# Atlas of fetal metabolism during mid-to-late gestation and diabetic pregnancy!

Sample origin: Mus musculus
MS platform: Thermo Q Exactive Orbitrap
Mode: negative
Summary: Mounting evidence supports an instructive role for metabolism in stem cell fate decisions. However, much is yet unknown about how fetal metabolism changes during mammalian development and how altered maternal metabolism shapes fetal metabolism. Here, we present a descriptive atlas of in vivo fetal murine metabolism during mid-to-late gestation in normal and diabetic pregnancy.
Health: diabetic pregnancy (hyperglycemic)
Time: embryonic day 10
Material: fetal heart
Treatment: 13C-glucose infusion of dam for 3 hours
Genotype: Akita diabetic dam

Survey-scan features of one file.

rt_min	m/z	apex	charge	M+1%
14.68	328.9254	1.6e5	1	17
14.68	314.8866	8.3e4	-	-
14.68	235.9536	4.9e4	-	-
14.68	154.9590	4.5e4	-	-
14.68	258.8920	2.8e4	-	-
14.68	256.8907	2.3e4	-	-
14.68	209.8929	2.1e4	-	-
14.68	252.9442	2.0e4	-	-
14.68	420.8068	2.0e4	-	-
14.68	150.9373	1.9e4	-	-
14.68	416.8340	1.6e4	-	-
14.68	198.9085	1.5e4	-	-
14.68	184.9484	1.2e4	-	-
14.68	152.9830	1.2e4	-	-
14.73	398.8247	8.4e4	-	-
14.73	173.9570	4.8e4	-	-
14.73	316.8826	1.3e4	-	-
14.79	140.9647	1.4e5	-	-
14.79	236.9215	1.7e4	-	-
14.79	270.8933	1.4e4	-	-
14.79	232.9370	1.2e4	-	-
14.85	156.9424	2.3e5	-	-
14.85	254.9193	1.3e5	-	-
14.85	182.9367	9.7e4	-	-
14.85	336.8686	3.8e4	-	-
14.85	182.9965	3.8e4	-	-
14.85	94.9696	1.6e4	-	-
14.85	410.8362	1.2e4	-	-
14.91	272.0191	3.2e4	-	-
14.91	414.8456	2.7e4	-	-
14.91	266.0110	1.2e4	-	-
14.91	258.9035	1.2e4	-	-
14.91	370.8525	1.1e4	-	-
14.97	182.9913	9.6e4	-	-
14.97	182.9307	7.5e4	-	-
14.97	182.8966	5.1e4	-	-
14.97	105.9348	2.1e4	-	-
14.97	167.9436	1.5e4	-	-
14.97	192.9754	1.3e4	-	-
14.97	154.9715	1.2e4	-	-
15.03	180.9576	1.3e5	1	13
15.03	354.8792	5.6e4	-	-
15.03	294.9119	3.8e4	-	-
15.03	184.9887	3.7e4	-	-
15.03	360.8883	2.6e4	-	-
15.03	234.9325	1.8e4	-	-
15.03	238.9486	1.5e4	-	-
15.03	255.9189	1.4e4	-	-
15.03	322.8716	1.2e4	-	-
15.03	296.8827	1.1e4	-	-
15.08	290.0297	4.8e4	-	-
15.08	276.9019	2.5e4	-	-
15.08	231.9151	1.7e4	-	-
15.08	442.8317	1.5e4	-	-
15.08	436.8273	1.4e4	-	-
15.08	322.8624	1.1e4	-	-
15.14	222.9149	1.8e5	-	-
15.14	194.9519	1.0e5	-	-
15.14	240.8900	2.3e4	-	-
15.14	189.9582	2.2e4	-	-
15.14	185.0288	2.1e4	-	-
15.14	356.8678	1.6e4	-	-
15.14	193.1075	1.5e4	-	-
15.14	346.8776	1.5e4	-	-
15.14	316.0450	1.3e4	-	-
15.14	139.9747	1.2e4	-	-
15.14	144.0657	1.2e4	-	-
15.14	392.8350	1.2e4	-	-
15.20	248.9279	2.5e4	-	-
15.20	156.9512	2.2e4	-	-
15.20	280.8736	2.0e4	-	-
15.20	224.9477	1.7e4	-	-
15.20	326.8518	1.6e4	-	-
15.20	220.8871	1.6e4	-	-
15.20	520.8097	1.6e4	-	-
15.20	346.8543	1.4e4	-	-
15.20	103.0139	1.4e4	-	-
15.20	229.9509	1.3e4	-	-
15.20	226.9538	1.1e4	-	-
15.20	327.9853	1.1e4	-	-
15.26	376.8613	4.1e4	-	-
15.26	280.8825	1.8e4	-	-
15.26	542.7914	1.5e4	-	-
15.26	260.8801	1.4e4	-	-
15.26	118.0080	1.1e4	-	-
15.26	91.0300	1.1e4	-	-
15.26	412.8489	1.1e4	-	-
15.31	204.9129	2.2e5	-	-
15.31	182.8989	5.9e4	-	-
15.31	288.8870	4.6e4	-	-
15.31	234.9449	4.2e4	-	-
15.31	288.8959	4.0e4	-	-
15.31	426.8575	2.5e4	-	-
15.31	342.8732	2.4e4	-	-
15.31	344.8532	2.2e4	-	-
15.31	260.9237	2.2e4	-	-
15.31	460.8436	2.0e4	-	-
15.31	184.8941	1.7e4	-	-
15.31	332.8738	1.6e4	-	-
15.31	227.9158	1.6e4	-	-
15.31	235.1214	1.5e4	-	-
15.31	255.9007	1.5e4	-	-
15.31	206.9110	1.5e4	-	-
15.31	386.8473	1.3e4	-	-
15.37	244.9059	1.8e5	-	-
15.37	310.8779	1.6e5	-	-
15.37	246.9300	1.4e5	1	13
15.37	224.9156	1.1e5	-	-
15.37	328.8793	1.1e5	-	-
15.37	264.9086	9.3e4	-	-
15.37	312.9022	7.0e4	-	-
15.37	312.0116	6.5e4	-	-
15.37	262.9083	6.4e4	-	-
15.37	377.9833	4.6e4	-	-
15.37	306.8977	4.4e4	-	-
15.37	300.9167	3.3e4	-	-
15.37	146.9652	3.1e4	-	-
15.37	184.9520	2.9e4	-	-
15.37	417.9758	2.6e4	-	-
15.37	72.9686	2.6e4	-	-
15.37	247.9120	2.6e4	-	-
15.37	410.8248	2.3e4	-	-
15.37	316.8935	2.3e4	-	-
15.37	243.9807	1.7e4	-	-
15.37	295.9229	1.4e4	-	-
15.37	356.0012	1.3e4	-	-
15.37	548.7956	1.3e4	-	-
15.43	416.8424	1.4e5	-	-
15.43	350.8705	1.3e5	-	-
15.43	394.8505	8.2e4	-	-
15.43	370.8727	7.3e4	-	-
15.43	250.9208	7.3e4	-	-
15.43	352.8944	5.0e4	-	-
15.43	330.8807	4.9e4	-	-
15.43	434.8426	4.8e4	-	-
15.43	418.8660	4.2e4	-	-
15.43	258.9095	4.0e4	-	-
15.43	368.8688	3.8e4	-	-
15.43	239.9295	3.7e4	-	-
15.43	500.8141	3.5e4	-	-
15.43	448.8374	3.4e4	-	-
15.43	421.8509	3.3e4	-	-
15.43	182.9470	3.3e4	-	-
15.43	378.8736	3.2e4	-	-
15.43	304.9014	2.9e4	-	-
15.43	286.9227	2.6e4	-	-
15.43	474.8324	2.6e4	-	-
15.43	382.8656	1.9e4	-	-
15.43	335.8824	1.6e4	-	-
15.43	386.8628	1.5e4	-	-
15.43	337.8799	1.4e4	-	-
15.49	344.8771	1.3e5	-	-
15.49	291.8955	1.1e5	-	-
15.49	356.8853	1.0e5	-	-
15.49	397.8593	9.5e4	-	-
15.49	364.8733	9.0e4	-	-
15.49	311.8913	9.0e4	-	-
15.49	409.8673	8.8e4	-	-
15.49	303.9026	8.7e4	-	-
15.49	336.8890	8.6e4	-	-
15.49	456.8344	7.6e4	-	-
15.49	417.8555	7.6e4	-	-
15.49	438.8653	6.8e4	-	-
15.49	436.8451	6.6e4	-	-
15.49	384.8764	5.4e4	-	-
15.49	522.8060	4.7e4	-	-
15.49	628.7703	4.2e4	-	-
15.49	306.9218	2.8e4	-	-
15.49	524.8305	1.4e4	-	-
15.54	373.8855	8.1e4	-	-
15.54	450.8423	7.4e4	-	-
15.54	495.8378	6.8e4	-	-
15.54	515.8316	6.3e4	-	-
15.54	366.8860	6.3e4	-	-
15.54	556.8060	6.2e4	-	-
15.54	523.8197	5.3e4	-	-
15.54	419.8668	5.3e4	-	-
15.54	396.8619	5.1e4	-	-
15.54	640.7813	4.6e4	-	-
15.54	505.8345	4.4e4	-	-
15.54	538.8217	4.4e4	-	-
15.54	452.8526	3.9e4	-	-
15.54	182.9966	3.7e4	-	-
15.54	313.9028	2.1e4	-	-
15.54	406.8702	2.1e4	-	-
15.60	182.9569	8.5e4	-	-
15.60	101.9797	5.6e4	-	-
15.60	346.8883	3.0e4	-	-
15.60	238.8917	2.5e4	-	-
15.65	738.7567	3.2e5	-	-
15.65	771.7436	3.1e5	-	-
15.65	754.0819	1.4e5	-	-
15.65	666.2808	1.4e5	2	47
15.65	950.6886	1.2e5	-	-
15.65	838.0582	1.1e5	-	-
15.65	613.2988	1.1e5	-	-
15.65	866.7162	8.9e4	-	-
15.65	852.7157	6.8e4	-	-
15.71	877.7079	2.0e5	-	-
15.71	789.4041	1.6e5	-	-
